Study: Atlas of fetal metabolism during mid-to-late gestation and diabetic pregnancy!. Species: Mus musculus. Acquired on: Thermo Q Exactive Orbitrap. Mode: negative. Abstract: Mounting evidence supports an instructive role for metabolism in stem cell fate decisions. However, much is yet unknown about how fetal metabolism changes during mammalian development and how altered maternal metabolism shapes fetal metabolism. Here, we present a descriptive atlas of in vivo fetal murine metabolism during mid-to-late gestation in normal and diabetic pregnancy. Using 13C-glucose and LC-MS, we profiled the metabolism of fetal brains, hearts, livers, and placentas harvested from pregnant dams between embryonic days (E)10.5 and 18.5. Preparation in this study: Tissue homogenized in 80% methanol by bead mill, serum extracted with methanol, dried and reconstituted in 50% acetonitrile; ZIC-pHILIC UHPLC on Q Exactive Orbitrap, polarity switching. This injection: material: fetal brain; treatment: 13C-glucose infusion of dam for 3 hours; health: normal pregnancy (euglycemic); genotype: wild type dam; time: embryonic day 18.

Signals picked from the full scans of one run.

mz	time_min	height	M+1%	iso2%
238.8875	20.10	5.0e4	-	-
282.9015	20.10	2.9e4	-	-
250.9173	20.10	2.3e4	-	-
196.9303	20.10	1.6e4	-	-
240.9204	20.10	1.5e4	-	-
410.8200	20.10	1.4e4	-	-
432.8133	20.10	1.3e4	-	-
322.8693	20.10	1.2e4	-	-
246.9025	20.10	1.0e4	-	-
316.8768	20.10	9.4e3	-	-
349.9910	20.10	9.3e3	-	-
310.8759	20.16	4.6e4	-	-
262.9021	20.16	4.0e4	16	26
304.8588	20.16	1.8e4	-	-
287.9910	20.16	1.3e4	-	-
330.8580	20.16	9.9e3	-	-
288.8937	20.22	2.3e4	-	-
350.8683	20.22	2.0e4	-	-
327.9832	20.22	2.0e4	-	-
370.8502	20.22	1.6e4	-	-
240.8884	20.22	1.3e4	-	-
392.8312	20.22	1.2e4	-	-
352.8389	20.22	9.0e3	-	-
292.8735	20.28	1.1e4	-	-
393.9544	20.28	1.0e4	-	-
318.8559	20.45	1.0e4	-	-
234.9557	20.51	1.1e4	-	-
352.8921	20.57	1.2e4	-	-
184.9661	20.62	1.1e5	-	-
296.8808	20.62	1.9e4	-	-
224.9140	20.62	1.8e4	-	-
300.9150	20.62	1.6e4	-	-
248.9261	20.62	1.1e4	-	-
118.9498	20.69	1.8e4	-	-
171.9585	20.69	1.2e4	-	-
123.9447	20.74	2.6e4	-	-
140.9763	20.80	8.4e4	-	-
182.9556	20.80	5.6e4	-	-
178.9738	20.80	2.7e4	-	-
182.8967	20.80	2.6e4	-	-
505.9858	20.80	1.1e4	-	-
294.9099	20.86	3.7e4	-	-
183.0296	20.86	3.1e4	-	-
158.9422	20.86	2.3e4	-	-
120.9705	20.92	1.6e5	-	-
134.9838	20.92	7.7e4	-	-
298.9386	20.92	9.2e3	-	-
254.9177	20.97	1.2e5	-	-
194.9507	20.97	1.2e5	-	-
232.9480	20.97	2.1e4	-	-
78.9573	20.97	1.7e4	-	-
276.9000	20.97	1.7e4	-	-
258.9465	20.97	1.6e4	-	-
118.0073	20.97	1.3e4	-	-
208.9521	20.97	1.2e4	-	-
194.9629	21.03	2.0e4	-	-
166.0600	21.03	1.3e4	-	-
294.9222	21.03	9.6e3	-	-
342.8707	21.03	9.3e3	-	-
224.9463	21.09	9.9e3	-	-
300.9031	21.15	1.5e4	-	-
266.9279	21.20	3.2e4	-	-
94.9816	21.20	9.0e3	-	-
234.9433	21.26	4.0e4	-	-
154.9704	21.26	3.8e4	-	-
316.8908	21.26	1.4e4	-	-
160.9630	21.38	2.3e4	-	-
256.9145	21.38	1.0e4	-	-
200.9557	21.44	7.3e4	-	-
152.9817	21.44	3.3e4	-	-
182.9408	21.44	1.3e4	-	-
136.9603	21.44	1.1e4	-	-
176.9402	21.49	2.7e4	-	-
198.9479	21.49	1.4e4	-	-
96.9584	21.49	1.3e4	-	-
232.9355	21.49	1.0e4	-	-
156.9470	21.49	1.0e4	-	-
152.9253	21.49	9.2e3	-	-
372.8744	21.55	1.4e4	-	-
240.8692	21.61	1.1e4	-	-
118.9252	21.61	9.7e3	-	-
182.9362	21.67	4.3e4	-	-
190.9172	21.67	1.3e4	-	-
272.9283	21.67	1.0e4	-	-
182.9297	21.78	3.4e4	-	-
212.9487	21.78	2.0e4	-	-
288.0689	21.84	2.1e4	-	-
182.9457	21.84	1.8e4	-	-
260.9223	21.84	1.1e4	-	-
130.0397	21.84	9.1e3	-	-
182.9809	21.89	1.6e4	-	-
312.9084	21.89	1.6e4	-	-
206.9358	21.89	1.3e4	-	-
388.0273	21.89	9.1e3	-	-
154.9580	22.00	5.3e4	-	-
252.9421	22.00	2.4e4	-	-
254.9296	22.00	2.0e4	-	-
129.0369	22.00	9.4e3	-	-
370.8910	22.00	9.4e3	-	-
234.9312	22.06	1.8e4	-	-
276.9249	22.06	1.3e4	-	-
192.9179	22.06	1.2e4	-	-
192.9742	22.12	2.6e4	-	-
354.0401	22.12	1.2e4	-	-
268.9188	22.12	1.2e4	-	-
243.9790	22.17	2.5e4	-	-
251.9458	22.17	1.9e4	-	-
141.9646	22.17	1.7e4	-	-
255.9172	22.17	1.4e4	-	-
173.9684	22.17	1.2e4	-	-
328.8860	22.17	1.2e4	-	-
176.9342	22.29	5.2e4	-	-
182.9555	22.29	5.1e4	-	-
182.9913	22.29	3.4e4	-	-
184.9520	22.29	1.6e4	-	-
292.9148	22.29	1.6e4	-	-
266.0367	22.29	9.1e3	-	-
101.0339	22.29	9.1e3	-	-
250.9463	22.35	1.8e5	-	-
272.9152	22.35	9.5e3	-	-
168.9594	22.41	4.2e4	-	-
166.0601	22.41	1.5e4	-	-
112.9342	22.41	1.2e4	-	-
120.9947	22.41	9.0e3	-	-
198.9160	22.46	9.9e3	-	-
148.9601	22.52	3.5e4	-	-
99.0183	22.52	1.7e4	-	-
189.9570	22.52	1.3e4	-	-
75.9930	22.52	1.1e4	-	-
74.9922	22.58	7.6e4	-	-
114.9499	22.58	4.2e4	-	-
158.9743	22.58	2.7e4	-	-
76.9897	22.58	1.3e4	-	-
174.9394	22.58	1.1e4	-	-
165.9415	22.58	1.1e4	-	-
156.9413	22.64	1.9e5	-	-
140.9638	22.64	1.4e5	-	-
180.9564	22.64	1.1e5	14	54
134.9593	22.64	4.5e4	-	-
268.0698	22.64	3.7e4	-	-
280.9041	22.64	3.2e4	-	-
132.9825	22.64	2.6e4	-	-
188.9528	22.64	2.3e4	-	-
290.0154	22.64	2.2e4	-	-
305.9924	22.64	2.2e4	-	-
256.8894	22.64	2.1e4	-	-
172.9750	22.64	2.0e4	-	-
238.9471	22.64	1.9e4	-	-
142.9614	22.64	1.8e4	-	-
214.9322	22.64	1.8e4	-	-
139.0495	22.64	1.6e4	-	-
284.0471	22.64	1.2e4	-	-
240.0209	22.64	1.1e4	-	-
152.9694	22.64	9.1e3	-	-
106.0393	22.70	1.3e5	-	-
222.9135	22.70	1.1e5	-	-
109.0390	22.70	1.0e5	-	-
83.0234	22.70	7.1e4	-	-
246.9284	22.70	7.1e4	13	-
136.0498	22.70	5.9e4	-	-
125.0339	22.70	4.3e4	-	-
148.0498	22.70	4.0e4	-	-
122.0342	22.70	3.9e4	-	-
134.0342	22.70	3.5e4	-	-
132.0549	22.70	3.0e4	-	-
113.0339	22.70	2.9e4	-	-
262.9061	22.70	2.8e4	-	-
97.0390	22.70	2.7e4	-	-
114.0179	22.70	2.7e4	-	-
107.0233	22.70	2.6e4	-	-
328.8765	22.70	2.6e4	-	-
110.0342	22.70	2.5e4	-	-
108.0185	22.70	2.5e4	-	-
127.0495	22.70	2.5e4	-	-
91.0285	22.70	2.4e4	-	-
163.0607	22.70	2.3e4	-	-
166.0600	22.70	2.2e4	-	-
175.0607	22.70	2.2e4	-	-
95.0234	22.70	2.1e4	-	-
124.0498	22.70	2.1e4	-	-
312.9001	22.70	2.0e4	-	-
140.0448	22.70	2.0e4	-	-
82.0282	22.70	2.0e4	-	-
92.0237	22.70	2.0e4	-	-
306.8957	22.70	1.8e4	-	-
152.0447	22.70	1.8e4	-	-
138.0655	22.70	1.7e4	-	-
107.0345	22.70	1.6e4	-	-
150.0654	22.70	1.6e4	-	-
105.0441	22.70	1.5e4	-	-
149.0451	22.70	1.4e4	-	-
118.0393	22.70	1.3e4	-	-
189.0763	22.70	1.2e4	-	-
120.0549	22.70	1.2e4	-	-
111.0547	22.70	1.2e4	-	-
330.0073	22.70	1.2e4	-	-
141.0288	22.70	1.1e4	-	-
124.0386	22.70	1.1e4	-	-
121.0503	22.70	1.0e4	-	-
334.0411	22.70	1.0e4	-	-
238.8687	22.70	9.6e3	-	-
234.8707	22.70	9.0e3	-	-
188.9376	22.75	1.5e5	-	-
228.9305	22.75	1.1e5	-	-
166.9556	22.75	6.2e4	-	-
206.9481	22.75	6.0e4	-	-
162.9586	22.75	4.4e4	-	-
294.9019	22.75	3.1e4	-	-
334.8939	22.75	1.6e4	-	-
312.9125	22.75	1.4e4	-	-
240.8692	22.75	1.2e4	-	-
272.9209	22.75	1.2e4	-	-
116.9381	22.75	1.0e4	-	-
377.9809	22.80	2.9e4	-	-
336.8661	22.80	1.9e4	-	-
207.0104	22.80	1.8e4	-	-
299.2577	22.80	1.7e4	-	-
355.9993	22.80	1.3e4	-	-
172.9911	22.80	1.2e4	-	-
328.9232	22.86	1.5e5	17	9
339.1979	22.86	7.1e4	23	-
235.1199	22.86	6.7e4	-	-
314.8843	22.86	6.4e4	-	-
312.0095	22.86	6.1e4	-	-
354.8767	22.86	4.6e4	-	-
292.1904	22.86	4.0e4	-	-
376.8584	22.86	2.4e4	-	-
316.9056	22.86	2.1e4	-	-
114.9323	22.86	2.0e4	-	-
110.9983	22.86	1.4e4	-	-
253.1432	22.86	1.4e4	-	-
166.0451	22.86	1.4e4	-	-
286.0115	22.86	1.1e4	-	-
171.9986	22.86	1.0e4	-	-
490.8713	22.92	1.2e5	-	-
297.1514	22.92	9.8e4	14	-
406.9001	22.92	9.7e4	23	13
492.8685	22.92	8.9e4	-	-
173.9558	22.92	5.3e4	-	-
195.9041	22.92	4.9e4	-	-
117.9269	22.92	4.4e4	-	-
265.1466	22.92	3.8e4	-	-
494.8654	22.92	3.7e4	-	-
318.9026	22.92	3.6e4	-	-
143.9137	22.92	3.5e4	-	-
272.8818	22.92	3.2e4	-	-
134.9713	22.92	2.8e4	-	-
332.8944	22.92	2.8e4	-	-
392.8613	22.92	2.7e4	-	-
105.9342	22.92	2.5e4	-	-
221.1531	22.92	2.5e4	-	-
414.8430	22.92	2.3e4	-	-
361.2579	22.92	2.1e4	-	-
428.8714	22.92	1.9e4	-	-
430.8692	22.92	1.7e4	-	-
192.9098	22.92	1.5e4	-	-
276.1953	22.92	1.5e4	-	-
166.0756	22.92	1.4e4	-	-
547.9522	22.92	1.3e4	-	-
525.9701	22.92	1.2e4	-	-
447.9934	22.92	1.2e4	-	-
118.9252	22.92	1.2e4	-	-
234.1484	22.92	1.1e4	-	-
315.8835	22.92	1.1e4	-	-
520.8063	22.92	9.9e3	-	-
207.1374	22.92	9.5e3	-	-
133.9899	22.92	9.0e3	-	-
235.1800	22.97	1.2e5	14	-
189.1299	22.97	7.6e4	-	-
154.9455	22.97	6.3e4	-	-
488.8743	22.97	6.3e4	-	-
232.9232	22.97	4.9e4	-	-
182.9885	22.97	4.4e4	-	-
174.9530	22.97	3.5e4	-	-
247.1801	22.97	3.2e4	-	-
316.0430	22.97	1.8e4	-	-
236.1642	22.97	1.8e4	-	-
308.0558	22.97	1.7e4	-	-
195.1011	22.97	1.6e4	-	-
248.1641	22.97	1.4e4	-	-
148.9508	22.97	1.3e4	-	-
94.9756	22.97	1.3e4	-	-
176.8417	22.97	1.1e4	-	-
444.1964	22.97	9.8e3	-	-
257.2381	22.97	9.7e3	-	-
370.8501	22.97	9.3e3	-	-
205.1581	23.03	4.9e4	-	-
226.1796	23.03	3.7e4	-	-
248.9718	23.03	3.6e4	-	-
133.0640	23.03	2.8e4	-	-
160.0749	23.03	2.3e4	-	-
194.9385	23.03	2.1e4	-	-
208.9331	23.03	2.0e4	-	-
158.9099	23.03	1.9e4	-	-
329.2864	23.03	1.8e4	-	-
336.3255	23.03	1.7e4	-	-
278.1859	23.03	1.6e4	-	-
166.0456	23.03	1.6e4	-	-
94.9684	23.03	1.1e4	-	-
398.8702	23.03	1.1e4	-	-
393.9545	23.03	1.0e4	-	-
156.9533	23.03	9.5e3	-	-
114.9345	23.08	6.5e4	-	-
235.9520	23.08	4.1e4	-	-
233.1896	23.08	3.2e4	-	-
123.9003	23.08	3.1e4	-	-
343.0615	23.08	2.7e4	-	-
163.1109	23.08	2.6e4	-	-
116.9326	23.08	2.6e4	-	-
167.1172	23.08	2.2e4	-	-
160.9097	23.08	1.5e4	-	-
125.8984	23.08	1.1e4	-	-
107.9324	23.08	1.1e4	-	-
167.0807	23.08	1.0e4	-	-
306.0015	23.08	9.9e3	-	-
510.8731	23.08	9.7e3	-	-
166.0386	23.08	9.6e3	-	-
193.0246	23.08	9.2e3	-	-
182.9457	23.14	2.9e4	-	-
133.0124	23.14	1.3e4	-	-
192.0212	23.14	1.1e4	-	-
287.9910	23.14	9.9e3	-	-
182.9343	23.20	6.7e4	-	-
120.0437	23.20	2.4e4	-	-
200.9102	23.20	1.5e4	-	-
360.8862	23.20	1.3e4	-	-
118.0072	23.20	1.2e4	-	-
94.9684	23.26	1.3e4	-	-
290.9008	23.26	9.7e3	-	-
182.9550	23.32	7.8e4	-	-
411.0874	23.32	3.2e4	-	-
175.0231	23.32	1.1e4	-	-
167.0520	23.38	1.6e4	-	-
126.9032	23.38	9.8e3	-	-
224.9289	23.44	1.9e4	-	-
132.0284	23.44	1.3e4	-	-
94.9820	23.50	1.2e4	-	-
278.2474	23.50	1.1e4	-	-
336.8966	23.56	3.9e4	-	-
186.9317	23.56	2.8e4	-	-
335.9003	23.56	1.4e4	-	-
358.1397	23.56	1.0e4	-	-
166.0453	23.62	1.6e4	-	-
109.9402	23.62	1.5e4	-	-
77.0128	23.62	1.2e4	-	-
186.5163	23.62	1.1e4	-	-
184.9363	23.67	7.0e4	-	-
183.0296	23.67	2.8e4	-	-
275.9337	23.67	1.9e4	-	-
299.9116	23.67	1.2e4	-	-
136.9466	23.73	3.3e4	-	-
398.0188	23.73	1.8e4	-	-
396.0234	23.80	4.1e4	-	-
182.9958	23.80	2.7e4	-	-
124.0056	23.80	2.5e4	-	-
184.9867	23.80	1.9e4	-	-
182.9262	23.80	1.6e4	-	-
260.9165	23.80	1.0e4	-	-
144.9656	23.80	9.9e3	-	-
337.8964	23.80	9.3e3	-	-
166.0452	23.86	1.9e4	-	-
376.0371	23.86	9.8e3	-	-
296.2577	23.86	9.7e3	-	-
374.0419	23.92	1.8e4	-	-
167.0519	23.92	1.7e4	-	-
141.9359	23.92	1.7e4	-	-
184.9662	23.98	5.6e4	-	-
358.8785	23.98	1.2e4	-	-
166.0387	23.98	1.1e4	-	-
440.8697	23.98	1.0e4	-	-
182.9415	24.04	1.7e4	-	-
166.0600	24.04	1.7e4	-	-
236.9087	24.04	1.1e4	-	-
136.9405	24.10	1.2e4	-	-
248.5802	24.10	9.9e3	-	-
182.9363	24.16	6.9e4	-	-
277.9298	24.16	1.5e4	-	-
94.9686	24.16	1.4e4	-	-
182.8958	24.28	3.7e4	-	-
166.0775	24.28	1.6e4	-	-
259.9193	24.28	1.5e4	-	-
227.1636	24.28	9.7e3	-	-
241.1430	24.28	9.1e3	-	-
380.9032	24.34	1.6e4	-	-
182.9423	24.34	1.2e4	-	-
294.1776	24.34	1.0e4	-	-
379.9069	24.34	9.9e3	-	-
258.9196	24.40	7.5e4	-	-
241.9634	24.40	1.3e4	-	-
99.0067	24.46	9.7e3	-	-
211.1435	24.46	9.7e3	-	-
470.0060	24.52	2.5e4	-	-
137.0257	24.52	9.1e3	-	-
187.1321	24.58	1.0e4	-	-
302.9263	24.64	1.7e4	-	-
182.9541	24.70	7.5e4	-	-
184.9662	24.76	5.5e4	-	-
242.9597	24.76	2.0e4	-	-
166.0453	24.76	1.9e4	-	-
94.9691	24.88	1.1e4	-	-
